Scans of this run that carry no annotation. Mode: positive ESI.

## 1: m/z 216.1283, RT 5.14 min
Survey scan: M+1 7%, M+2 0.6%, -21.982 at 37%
m/z	INTENSITY %
216.1287	100.00

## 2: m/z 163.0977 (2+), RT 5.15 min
m/z	INTENSITY %
54.0342	100.00
55.0546	3.92
57.0702	11.60
81.0447	74.17
82.0526	3.08
89.0597	11.59
101.0961	2.16
122.0477	5.41
122.0713	56.35
123.0791	3.25
136.0869	4.29
140.0820	3.79
163.0979	29.98

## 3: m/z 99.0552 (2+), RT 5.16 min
m/z	INTENSITY %
53.0026	4.94
54.0341	1.80
55.0375	2.51
56.0498	5.75
57.0338	9.34
57.0450	28.78
58.0290	50.83
58.0529	4.45
58.0654	6.02
67.0544	2.89
71.0492	6.74
71.0605	2.90
72.0444	17.58
79.0543	3.07
81.0699	8.02
82.0417	1.90
82.0481	11.65
82.0651	7.68
84.0556	1.58
99.0553	100.00

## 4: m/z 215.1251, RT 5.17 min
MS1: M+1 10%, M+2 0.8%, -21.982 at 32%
m/z	INTENSITY %
215.1253	100.00

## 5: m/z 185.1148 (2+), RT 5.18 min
m/z	INTENSITY %
55.0545	8.50
56.0623	2.68
58.0654	11.40
59.0494	20.35
70.0652	6.13
72.0808	16.08
73.0648	7.42
81.0699	8.02
82.0651	11.32
96.0807	3.24
97.0886	4.22
98.0600	2.76
98.0964	4.38
107.0854	2.93
109.1012	3.25
112.0756	3.58
112.0994	6.31
114.0913	13.50
121.1011	3.03
122.0965	3.36
123.1168	4.67
125.0709	3.49
127.0866	10.10
140.1071	9.74
141.1387	47.90
142.1226	3.41
168.1382	4.97
185.1149	100.00

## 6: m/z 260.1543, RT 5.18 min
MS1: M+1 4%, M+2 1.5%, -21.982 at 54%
m/z	INTENSITY %
260.1546	100.00

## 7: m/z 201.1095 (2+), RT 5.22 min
m/z	INTENSITY %
56.0498	2.49
58.0654	5.62
74.0600	100.00
102.0549	2.73
112.0756	18.88
123.1168	16.47
138.1277	8.92
156.1382	4.72
168.1382	6.96
201.1097	59.86

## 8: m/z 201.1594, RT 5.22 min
m/z	INTENSITY %
307.1942	70.95
474.9418	63.13
674.8348	59.77
923.9032	74.02
2188.1870	87.30
3255.0354	100.00
3315.8770	88.33
3889.6902	86.82

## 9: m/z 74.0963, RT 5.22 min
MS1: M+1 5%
m/z	INTENSITY %
56.0498	1.38
74.0964	100.00

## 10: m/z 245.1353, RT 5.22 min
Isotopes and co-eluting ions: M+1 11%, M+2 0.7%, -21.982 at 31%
m/z	INTENSITY %
74.0600	0.56
245.1357	100.00

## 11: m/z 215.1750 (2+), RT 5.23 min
m/z	INTENSITY %
56.0498	2.12
58.0654	6.24
74.0601	100.00
84.0808	4.79
100.0757	2.24
123.1168	8.15
126.0914	11.13
138.1278	5.58
156.1384	3.81
182.1540	4.66
215.1753	49.61

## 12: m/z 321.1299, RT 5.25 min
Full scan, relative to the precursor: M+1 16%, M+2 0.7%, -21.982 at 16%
m/z	INTENSITY %
187.0579	1.97
321.1303	100.00

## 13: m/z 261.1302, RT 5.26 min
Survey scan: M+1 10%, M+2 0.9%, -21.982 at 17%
m/z	INTENSITY %
261.1306	100.00

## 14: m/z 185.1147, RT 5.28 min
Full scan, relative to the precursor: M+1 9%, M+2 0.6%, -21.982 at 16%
m/z	INTENSITY %
55.9165	0.86
74.8772	0.87
95.0323	1.02
141.1389	1.71
185.1149	100.00

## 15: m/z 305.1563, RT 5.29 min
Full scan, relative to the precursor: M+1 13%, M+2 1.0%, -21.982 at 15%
m/z	INTENSITY %
305.1565	100.00

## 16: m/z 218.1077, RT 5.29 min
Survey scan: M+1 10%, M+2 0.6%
m/z	INTENSITY %
177.0497	0.75
218.1079	100.00

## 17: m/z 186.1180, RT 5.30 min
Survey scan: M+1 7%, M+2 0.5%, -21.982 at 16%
m/z	INTENSITY %
65.9247	0.77
72.0807	1.78
72.8916	0.88
86.1175	0.98
92.0850	0.84
122.0900	0.93
142.1420	1.33
186.1182	100.00

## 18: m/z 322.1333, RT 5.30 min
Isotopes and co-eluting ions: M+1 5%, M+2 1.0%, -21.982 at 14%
m/z	INTENSITY %
102.0913	1.48
187.0576	1.08
246.1334	1.45
322.1337	100.00

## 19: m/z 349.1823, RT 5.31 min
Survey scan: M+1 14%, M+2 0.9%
m/z	INTENSITY %
349.1826	100.00

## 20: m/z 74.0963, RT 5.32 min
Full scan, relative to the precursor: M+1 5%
m/z	INTENSITY %
74.0601	0.87
74.0964	100.00

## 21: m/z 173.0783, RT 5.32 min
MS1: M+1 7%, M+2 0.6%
m/z	INTENSITY %
173.0785	100.00

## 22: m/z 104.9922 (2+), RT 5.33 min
m/z	INTENSITY %
53.8448	86.30
57.3453	79.77
63.4529	80.34
63.4797	85.59
63.8335	84.74
68.4626	98.08
72.3625	89.43
73.1854	87.79
115.6057	96.95
119.8857	100.00

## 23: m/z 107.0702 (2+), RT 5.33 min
m/z	INTENSITY %
61.6464	2.37
63.0442	9.93
66.0339	11.52
69.0014	2.27
73.3297	2.13
75.2318	2.04
79.0541	4.00
79.6151	2.33
82.0544	2.09
89.0597	100.00
91.0542	27.32
91.6202	6.29
91.6234	18.21
104.7393	2.41
105.0700	12.89
109.0647	10.44
118.4709	2.32
119.0603	11.36
123.4279	2.44

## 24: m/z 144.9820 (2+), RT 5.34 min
m/z	INTENSITY %
58.0654	2.98
62.9292	13.73
86.0600	2.34
100.1121	4.48
103.9555	4.99
121.9662	100.00
144.9822	2.40

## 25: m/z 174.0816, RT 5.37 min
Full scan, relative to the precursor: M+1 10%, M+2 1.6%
m/z	INTENSITY %
174.0818	100.00
174.1281	2.06
174.1491	1.95

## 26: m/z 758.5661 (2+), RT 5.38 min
m/z	INTENSITY %
60.0810	2.85
86.0964	11.90
124.9998	4.75
184.0733	100.00

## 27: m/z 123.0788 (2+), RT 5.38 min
m/z	INTENSITY %
78.0338	8.09
80.0494	100.00
96.0444	18.62
106.0287	7.94

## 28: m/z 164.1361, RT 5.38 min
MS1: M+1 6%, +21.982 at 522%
m/z	INTENSITY %
80.0494	3.25
123.0553	100.00

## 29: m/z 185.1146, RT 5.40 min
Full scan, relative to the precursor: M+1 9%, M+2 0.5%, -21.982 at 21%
m/z	INTENSITY %
58.0773	0.90
62.9427	0.85
141.1386	4.64
148.0352	1.04
185.1149	100.00

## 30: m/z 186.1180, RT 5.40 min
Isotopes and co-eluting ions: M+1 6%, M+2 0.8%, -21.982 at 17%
m/z	INTENSITY %
50.0461	0.83
68.9201	0.95
72.0808	1.55
98.0963	1.93
142.1419	1.66
145.8382	0.97
147.8950	1.02
160.1153	1.01
171.1067	0.99
171.1902	1.06
186.1183	100.00

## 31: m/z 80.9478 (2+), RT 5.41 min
m/z	INTENSITY %
54.0342	100.00
79.0542	2.49
80.9479	21.23

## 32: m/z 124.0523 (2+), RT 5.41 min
m/z	INTENSITY %
79.0371	7.78
80.0494	25.51
81.0528	100.00
97.0478	21.52
107.0320	10.09

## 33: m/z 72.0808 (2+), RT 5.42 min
m/z	INTENSITY %
53.0389	0.96
55.0546	16.35
56.0497	0.65
57.0576	5.66
72.0808	100.00

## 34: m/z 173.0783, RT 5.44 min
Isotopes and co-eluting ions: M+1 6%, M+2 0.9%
m/z	INTENSITY %
173.0785	100.00

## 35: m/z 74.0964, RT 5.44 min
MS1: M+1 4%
m/z	INTENSITY %
74.0600	0.54
74.0964	100.00

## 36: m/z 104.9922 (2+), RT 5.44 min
m/z	INTENSITY %
59.1242	64.78
62.9292	100.00
73.1682	73.73
73.7268	69.83
80.3262	74.24
81.3328	77.71
96.0445	70.20
98.4355	71.87
102.0365	64.78
103.2516	72.98
114.4904	77.57

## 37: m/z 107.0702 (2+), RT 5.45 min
m/z	INTENSITY %
50.0067	2.47
55.3714	2.67
56.7054	2.62
57.1500	2.49
60.2734	2.66
61.7657	2.59
63.0442	6.08
66.0339	20.31
66.0354	2.71
76.2208	3.47
79.0542	4.23
82.0355	2.74
89.0597	100.00
90.3736	2.73
91.0542	4.47
97.4599	2.71
101.1817	3.25
102.5606	2.93
105.0700	5.04
109.8579	2.92

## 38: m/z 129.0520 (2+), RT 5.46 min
m/z	INTENSITY %
54.8854	1.39
55.0545	3.74
58.0654	18.20
59.0606	2.12
69.0336	3.42
69.0699	4.05
70.0651	2.30
70.9190	1.42
71.0491	2.08
72.0808	4.08
73.4778	1.50
79.3246	1.43
83.0491	9.56
83.0604	2.56
83.0854	4.27
84.0444	12.59
84.0525	8.73
84.0807	2.54
85.0284	1.68
86.0964	2.73
87.0917	1.47
88.0757	2.86
88.3166	1.51
101.9853	1.60
106.2748	1.76
111.0916	4.00
129.0522	100.00
149.9132	2.22

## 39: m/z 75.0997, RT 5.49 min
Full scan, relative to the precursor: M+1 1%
m/z	INTENSITY %
58.0290	0.57
75.0998	100.00

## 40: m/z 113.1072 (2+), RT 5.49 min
m/z	INTENSITY %
56.0498	5.45
58.0654	6.89
70.0652	100.00
72.0808	4.59
79.0542	3.28
81.0573	3.30
83.0603	2.45
94.0652	2.08
96.0808	90.67
113.1073	66.60

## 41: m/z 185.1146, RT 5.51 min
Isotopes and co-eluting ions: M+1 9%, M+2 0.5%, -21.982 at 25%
m/z	INTENSITY %
54.0782	1.02
54.9410	0.96
140.9924	1.26
141.1384	2.79
185.1149	100.00

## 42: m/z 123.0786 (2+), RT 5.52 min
m/z	INTENSITY %
78.0338	7.25
80.0495	100.00
82.0525	7.87
96.0443	23.13
106.0287	8.17

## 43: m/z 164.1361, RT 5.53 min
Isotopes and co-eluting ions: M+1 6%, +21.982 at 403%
m/z	INTENSITY %
54.0342	2.11
57.0702	2.39
80.0495	3.58
89.0597	2.50
90.0630	2.47
123.0553	100.00

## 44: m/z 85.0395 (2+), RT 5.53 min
m/z	INTENSITY %
58.0654	1.96
68.0496	1.98
85.0396	100.00

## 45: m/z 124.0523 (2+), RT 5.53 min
m/z	INTENSITY %
80.0495	31.72
81.0528	100.00
82.0525	12.81
83.0240	14.18
83.0560	24.47
83.0603	55.62
97.0479	15.89
107.0321	9.46

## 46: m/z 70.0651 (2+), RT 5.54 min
m/z	INTENSITY %
53.0025	0.66
53.0390	1.00
54.0342	0.54
55.0420	4.37
68.0496	5.36
70.0652	100.00

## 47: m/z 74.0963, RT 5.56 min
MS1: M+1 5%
m/z	INTENSITY %
74.0964	100.00

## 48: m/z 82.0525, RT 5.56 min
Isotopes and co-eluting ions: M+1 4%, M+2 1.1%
m/z	INTENSITY %
54.0341	44.46
55.0375	97.17
62.8930	10.39
67.0291	15.71
82.0526	100.00

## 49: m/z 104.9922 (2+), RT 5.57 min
m/z	INTENSITY %
52.2372	15.04
53.7089	15.64
55.0182	30.21
56.5881	15.02
59.0495	18.82
62.4053	13.80
62.9293	40.22
64.0183	100.00
67.1255	13.53
75.7191	14.32
79.8326	14.69
87.0441	33.84
95.0491	35.10
98.8154	14.66
100.8106	16.17
101.4153	17.83
112.5465	17.66
120.2393	21.55
123.0476	16.97

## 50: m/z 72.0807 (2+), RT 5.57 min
m/z	INTENSITY %
55.0546	12.15
56.0498	0.59
57.0576	4.77
72.0808	100.00

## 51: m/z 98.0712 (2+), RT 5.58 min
m/z	INTENSITY %
54.0342	16.85
55.0546	2.00
56.0372	2.10
56.0498	7.50
57.0212	2.09
57.0450	24.43
70.0652	9.18
71.0604	3.77
81.0447	59.38
81.0699	1.43
98.0713	100.00

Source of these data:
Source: Mus musculus
Acquired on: Thermo Exactive Plus Orbitrap
Material: bone marrow-derived macrophages
Time: 9 h
Genotype: wild type
Treatment: medium control (no LPS, complete medium)
Method: HILIC, positive mode
Sample: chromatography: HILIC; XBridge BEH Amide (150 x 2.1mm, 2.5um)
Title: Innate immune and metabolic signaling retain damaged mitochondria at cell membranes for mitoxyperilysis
